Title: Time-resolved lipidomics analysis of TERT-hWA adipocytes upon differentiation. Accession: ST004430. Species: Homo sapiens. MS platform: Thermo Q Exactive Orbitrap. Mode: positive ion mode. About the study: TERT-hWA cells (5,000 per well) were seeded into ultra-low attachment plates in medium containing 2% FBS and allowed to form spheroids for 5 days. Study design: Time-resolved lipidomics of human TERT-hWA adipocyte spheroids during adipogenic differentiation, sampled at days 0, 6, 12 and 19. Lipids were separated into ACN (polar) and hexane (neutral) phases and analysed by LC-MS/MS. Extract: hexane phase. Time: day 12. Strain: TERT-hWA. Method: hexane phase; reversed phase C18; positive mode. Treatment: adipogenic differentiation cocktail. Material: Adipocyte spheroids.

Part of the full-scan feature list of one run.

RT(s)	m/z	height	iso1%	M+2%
644	283.2260	6.8e4	-	-
644	253.2162	6.8e4	-	-
644	499.9052	5.7e4	-	-
644	283.9728	5.1e4	-	-
644	261.1307	5.0e4	-	-
644	299.2585	4.0e4	-	-
647	1075.7128	2.1e5	59	39
647	820.5344	1.2e5	-	-
647	670.1505	8.2e4	-	-
647	963.5886	7.7e4	-	-
647	671.1529	6.3e4	-	-
647	265.1801	3.9e4	-	-
647	304.8946	3.7e4	-	-
647	284.9935	3.6e4	-	-
650	608.5261	2.3e5	41	-
650	849.6021	6.4e4	-	-
650	631.8102	4.3e4	-	-
650	439.8725	3.1e4	-	-
652	566.4795	6.2e4	-	-
652	262.1652	5.6e4	-	-
652	668.6205	4.8e4	-	-
652	511.4729	3.8e4	-	-
652	259.2056	3.1e4	-	-
655	629.4565	3.9e5	46	-
655	613.4816	1.8e5	-	-
655	271.1155	5.3e4	-	-
655	606.7876	5.0e4	-	-
655	742.7614	4.0e4	-	-
658	533.4550	6.4e4	-	-
658	563.8217	4.7e4	-	-
658	334.8371	4.3e4	-	-
658	399.1785	4.1e4	-	-
658	288.1807	3.8e4	-	-
661	1072.3093	1.6e5	104	100
661	258.2068	3.8e4	-	-
663	731.4677	3.1e5	51	-
663	550.2185	2.8e5	41	-
663	576.5575	3.9e4	-	-
663	702.5362	3.8e4	-	-
663	480.1582	2.8e4	-	-
666	560.4718	2.6e5	45	24
666	504.3611	2.4e5	-	-
666	553.3700	1.2e5	-	-
666	515.4130	7.2e4	-	-
666	271.0331	6.4e4	-	-
666	518.5153	6.3e4	-	-
666	572.4885	4.7e4	-	-
666	349.0605	3.7e4	-	-
666	455.3139	3.4e4	-	-
668	626.5357	2.6e5	41	-
668	619.4348	1.5e5	44	-
668	560.5024	1.5e5	-	-
668	538.5206	1.5e5	-	-
668	567.4395	7.9e4	-	-
668	639.4971	4.6e4	-	-
668	436.8579	3.2e4	-	-
668	560.4243	3.2e4	-	-
668	567.8923	2.9e4	-	-
671	634.5416	3.6e4	-	-
671	260.1941	3.5e4	-	-
671	429.2615	3.3e4	-	-
671	591.4022	3.2e4	-	-
671	326.3420	3.0e4	-	-
671	432.2813	2.6e4	-	-
674	601.4812	7.3e4	-	-
674	684.5803	3.6e4	-	-
677	764.6400	1.7e5	60	-
677	575.4654	6.2e4	-	-
677	728.4738	4.2e4	-	-
679	757.5390	1.9e5	44	-
679	722.5168	7.3e4	-	-
679	513.3716	4.3e4	-	-
679	385.2353	3.4e4	-	-
679	689.5357	3.2e4	-	-
679	360.3110	3.1e4	-	-
682	715.5494	3.2e5	49	13
682	710.5939	2.9e5	44	12
682	520.4737	1.7e5	-	-
682	541.4029	1.2e5	-	-
682	548.5052	1.2e5	-	-
682	731.5226	1.1e5	40	-
682	801.5751	7.2e4	-	-
682	332.9159	4.1e4	-	-
682	468.8920	2.6e4	-	-
687	801.6220	6.6e4	51	-
687	643.4922	6.2e4	-	-
687	269.0746	4.9e4	-	-
687	421.8892	3.2e4	-	-
690	788.5542	1.5e5	50	-
690	816.5855	7.8e4	60	-
690	742.5137	5.9e4	-	-
690	569.4553	4.5e4	-	-
690	775.6065	4.0e4	-	-
690	529.4626	4.0e4	-	-
690	319.2245	3.8e4	-	-
690	258.1704	3.6e4	-	-
693	715.4729	2.1e5	59	-
693	650.5366	1.9e5	43	-
693	793.5092	1.8e5	51	-
693	634.5414	1.6e5	48	-
693	655.4931	1.2e5	-	-
693	767.5814	7.2e4	-	-
693	762.6254	5.1e4	-	-
693	678.5678	5.1e4	-	-
693	640.5005	4.3e4	-	-
693	352.1032	3.6e4	-	-
695	760.5310	1.0e5	-	-
695	662.5725	9.3e4	-	-
695	293.1733	4.2e4	-	-
695	256.8508	3.9e4	-	-
695	290.1964	3.4e4	-	-
695	335.1750	3.4e4	-	-
695	284.2224	3.0e4	-	-
695	300.2537	2.9e4	-	-
698	848.2729	2.6e5	77	75
698	794.5720	7.5e4	-	-
698	687.5182	4.2e4	-	-
701	676.5522	7.0e4	-	-
701	546.4893	5.6e4	-	-
701	295.2120	4.0e4	-	-
701	436.8581	3.8e4	-	-
701	316.2122	3.3e4	-	-
701	257.0999	3.2e4	-	-
701	422.3849	2.9e4	-	-
703	624.6409	3.1e5	49	-
703	568.5784	2.3e5	41	-
703	610.6248	2.0e5	43	-
703	1096.0463	1.6e5	92	-
703	596.6095	1.2e5	-	-
703	334.3318	6.1e4	-	-
703	438.3493	6.1e4	-	-
703	359.8591	4.4e4	-	-
703	688.5214	3.4e4	-	-
703	444.2877	3.2e4	-	-
703	346.2228	3.2e4	-	-
706	670.5625	1.1e5	-	-
706	675.5179	1.0e5	-	-
706	701.5319	5.7e4	-	-
706	402.3583	4.2e4	-	-
706	478.1788	3.5e4	-	-
706	284.9936	2.9e4	-	-
709	712.2347	2.4e5	57	38
709	685.2656	8.7e4	-	-
709	532.5310	7.7e4	-	-
709	696.5766	6.6e4	-	-
709	702.5361	5.4e4	-	-
709	251.1277	4.5e4	-	-
709	626.2164	4.4e4	-	-
709	400.9033	3.8e4	-	-
711	637.4594	3.0e5	42	-
711	358.2509	2.4e5	-	-
711	638.5373	5.8e4	-	-
711	628.5007	4.7e4	-	-
711	342.3005	3.4e4	-	-
714	638.5722	3.8e5	41	-
714	639.4967	1.5e5	-	-
714	634.5406	1.2e5	42	-
714	665.5125	1.0e5	-	-
714	339.2890	7.9e4	-	-
714	417.3776	5.5e4	-	-
714	454.2934	5.0e4	-	-
714	384.3475	3.9e4	-	-
714	964.7860	3.4e4	-	-
717	374.0634	2.0e5	-	-
717	1146.3278	1.2e5	106	-
717	335.2214	5.4e4	-	-
717	560.4234	4.7e4	-	-
717	393.2874	4.3e4	-	-
717	284.1861	4.0e4	-	-
717	319.2844	3.3e4	-	-
717	290.1962	3.2e4	-	-
720	313.2736	3.0e5	-	-
720	311.2576	2.9e5	-	-
720	1155.9731	2.9e5	76	-
720	657.4678	2.7e5	-	-
720	567.4991	1.6e5	-	-
720	647.4396	9.3e4	-	-
720	725.4558	8.4e4	-	-
720	771.6547	5.8e4	-	-
720	285.2426	5.0e4	-	-
720	268.1757	4.3e4	-	-
720	332.2065	4.2e4	-	-
722	558.5101	3.1e5	-	-
722	579.4403	1.4e5	-	-
722	715.4730	1.1e5	-	-
722	633.4867	1.0e5	-	-
722	754.6205	9.2e4	65	-
722	979.7585	8.0e4	83	-
722	474.4888	6.1e4	-	-
722	465.3775	5.4e4	-	-
722	589.4319	5.4e4	-	-
722	742.4374	4.5e4	-	-
725	717.3877	1.6e5	51	-
725	328.3213	4.8e4	-	-
728	744.1708	3.7e5	60	50
728	372.0664	2.1e5	-	-
728	636.5573	1.4e5	38	-
728	775.6066	1.1e5	44	-
728	770.6511	9.9e4	-	-
728	288.2172	4.7e4	-	-
731	641.5127	1.4e5	43	-
731	408.2306	9.1e4	-	-
731	534.4894	6.2e4	-	-
731	359.2541	4.9e4	-	-
731	740.7656	3.7e4	-	-
733	348.9905	5.1e4	-	-
733	391.1077	3.9e4	-	-
733	349.0604	3.8e4	-	-
733	305.2527	3.5e4	-	-
736	255.0590	2.1e5	-	-
736	394.3019	5.0e4	-	-
736	574.5419	5.0e4	-	-
736	456.2305	4.3e4	-	-
736	409.2722	3.9e4	-	-
736	352.1033	3.1e4	-	-
736	455.3139	3.1e4	-	-
739	785.6260	4.7e4	-	-
739	442.3031	4.5e4	-	-
739	494.8312	3.6e4	-	-
741	569.4342	3.3e5	39	-
741	671.4868	2.7e5	37	-
741	666.5313	2.6e5	42	-
741	694.5627	1.3e5	-	-
741	545.4575	9.1e4	-	-
741	729.5641	7.6e4	-	-
741	724.6085	7.1e4	-	-
741	280.2121	4.3e4	-	-
741	504.8606	4.3e4	-	-
741	672.7786	3.6e4	-	-
744	567.3221	6.1e4	-	-
744	906.8262	4.0e4	-	-
744	330.3006	3.2e4	-	-
747	666.5669	2.7e5	48	-
747	381.2998	1.9e5	-	-
747	736.6452	1.3e5	-	-
747	694.5982	1.1e5	-	-
747	708.6137	1.1e5	-	-
747	274.2015	5.3e4	-	-
747	332.8401	4.4e4	-	-
747	674.7749	3.9e4	-	-
749	750.5605	1.1e5	-	-
749	750.6236	5.5e4	-	-
749	378.3581	4.7e4	-	-
749	762.8201	4.5e4	-	-
749	368.2648	3.8e4	-	-
749	269.1749	3.8e4	-	-
749	567.8927	3.7e4	-	-
749	480.3537	3.5e4	-	-
749	366.2641	3.4e4	-	-
752	785.5693	1.2e5	68	-
752	551.5519	6.3e4	-	-
752	252.2172	5.1e4	-	-
752	448.2914	4.9e4	-	-
752	267.1581	4.8e4	-	-
752	591.4014	4.2e4	-	-
752	313.1621	3.8e4	-	-
752	878.7402	3.5e4	-	-
755	982.2586	3.7e5	86	80
755	792.6713	1.4e5	53	-
755	626.4817	6.2e4	-	-
755	626.5790	4.3e4	-	-
755	270.9780	4.0e4	-	-
755	303.2896	3.5e4	-	-
755	280.1756	3.5e4	-	-
758	633.6163	3.4e5	39	-
758	529.4624	2.0e5	-	-
758	609.5343	1.8e5	-	-
758	570.5473	1.5e5	-	-
758	604.5793	1.5e5	-	-
758	299.2580	1.1e5	-	-
758	710.6295	9.3e4	-	-
758	641.5554	6.0e4	-	-
758	1021.7696	5.3e4	-	-
758	696.6145	5.2e4	-	-
758	355.2821	4.2e4	-	-
758	352.2335	4.0e4	-	-
760	717.5646	2.7e5	48	-
760	597.4863	1.2e5	-	-
760	733.5374	9.4e4	-	-
760	353.2681	8.5e4	-	-
760	829.6534	7.4e4	-	-
760	668.5827	6.6e4	-	-
760	332.9158	4.5e4	-	-
763	678.5671	3.7e5	45	-
763	712.6089	2.7e5	46	-
763	922.2913	2.5e5	73	69
763	683.5225	2.3e5	49	-
763	803.6375	2.3e5	47	-
763	706.5981	1.2e5	-	-
763	811.6422	8.6e4	-	-
763	698.5933	8.2e4	-	-
763	752.6406	7.4e4	-	-
763	699.4997	6.9e4	-	-
763	807.6905	5.6e4	-	-
763	819.6120	4.9e4	-	-
763	299.1469	4.7e4	-	-
763	272.2224	4.3e4	-	-
766	791.4699	1.8e5	-	-
766	798.5738	1.5e5	-	-
766	795.6114	4.8e4	-	-
768	605.4764	2.0e5	42	-
768	563.4454	1.6e5	41	-
768	533.4579	1.4e5	-	-
768	775.5296	1.0e5	52	-
768	765.4542	8.3e4	-	-
768	488.5038	6.9e4	-	-
768	586.5200	6.8e4	-	-
768	783.6114	3.8e4	-	-
771	600.5204	3.9e5	38	-
771	558.4878	1.8e5	38	-
771	490.8700	1.5e5	-	-
771	798.6825	1.5e5	63	-
771	369.3518	1.1e5	-	-
771	621.4491	7.3e4	-	-
771	465.3584	7.3e4	-	-
771	393.2878	7.2e4	-	-
771	402.8249	7.2e4	-	-
771	448.3503	4.5e4	-	-
774	749.4814	2.7e5	47	-
774	535.4746	1.5e5	-	-
774	412.8537	1.4e5	-	-
774	778.6557	8.0e4	-	-
774	468.8155	7.5e4	-	-
774	436.8712	7.3e4	-	-
774	804.6727	7.1e4	-	-
774	790.6562	6.8e4	-	-
774	751.5629	6.1e4	-	-
774	538.8004	5.7e4	-	-
776	590.5517	3.9e5	37	-
776	703.4724	3.8e5	65	-
776	804.5922	1.8e5	71	-
776	647.4106	1.3e5	-	-
776	604.5637	1.2e5	-	-
776	576.4877	1.1e5	-	-
776	1083.9298	8.4e4	-	-
776	752.7915	7.0e4	-	-
776	251.1638	6.6e4	-	-
776	896.7975	6.2e4	-	-
776	460.3060	6.2e4	-	-
776	332.3314	5.5e4	-	-
776	356.3889	5.1e4	-	-
776	332.8402	5.1e4	-	-
776	268.1756	5.0e4	-	-
776	557.4459	4.9e4	-	-
776	468.8909	4.7e4	-	-
776	384.3476	4.1e4	-	-
776	276.2173	4.0e4	-	-
779	666.5677	2.2e5	53	-
779	704.5835	7.9e4	-	-
779	344.1048	7.5e4	-	-
779	944.7380	7.4e4	-	-
779	334.8371	6.5e4	77	-
779	495.8344	6.1e4	-	-
779	318.1912	5.6e4	-	-
779	876.7332	5.5e4	-	-
779	820.7782	5.1e4	-	-
779	494.8300	4.9e4	-	-
779	265.1800	4.4e4	-	-
782	787.2544	1.9e5	64	-
782	786.2534	1.9e5	-	-
782	800.5896	1.1e5	-	-
782	536.8037	5.8e4	-	-
782	359.8591	5.5e4	-	-
782	513.4199	5.3e4	-	-
782	777.8131	4.4e4	-	-
785	414.1836	1.3e5	-	-
785	319.2246	5.9e4	-	-
785	263.0818	5.3e4	-	-
785	719.8550	5.1e4	-	-
785	400.9030	4.1e4	-	-
785	399.1785	4.1e4	-	-
787	429.2408	3.7e5	-	-
787	641.8390	7.4e4	-	-
787	530.5154	5.2e4	-	-
787	456.2305	4.4e4	-	-
787	316.2122	4.2e4	-	-
790	734.4789	2.9e5	54	-
790	671.5227	1.4e5	61	-
790	599.4650	1.3e5	-	-
790	594.5102	9.2e4	-	-
790	469.3298	8.1e4	-	-
790	774.5733	7.1e4	-	-
790	779.5294	7.1e4	-	-
790	698.5941	5.4e4	-	-
793	640.5521	3.6e5	42	-
793	762.5101	2.6e5	55	-
793	716.4679	2.2e5	35	-
793	645.5073	2.2e5	44	-
793	668.5837	8.4e4	-	-
793	661.4807	7.9e4	-	-
793	434.7809	4.7e4	-	-
793	272.2224	4.0e4	-	-
793	312.2530	3.8e4	-	-
795	441.2983	1.8e5	-	-
795	659.5009	1.7e5	-	-
795	743.5019	1.1e5	-	-
795	738.5470	1.0e5	-	-
795	766.5802	9.3e4	-	-
795	775.5306	8.1e4	-	-
795	666.6040	7.5e4	-	-
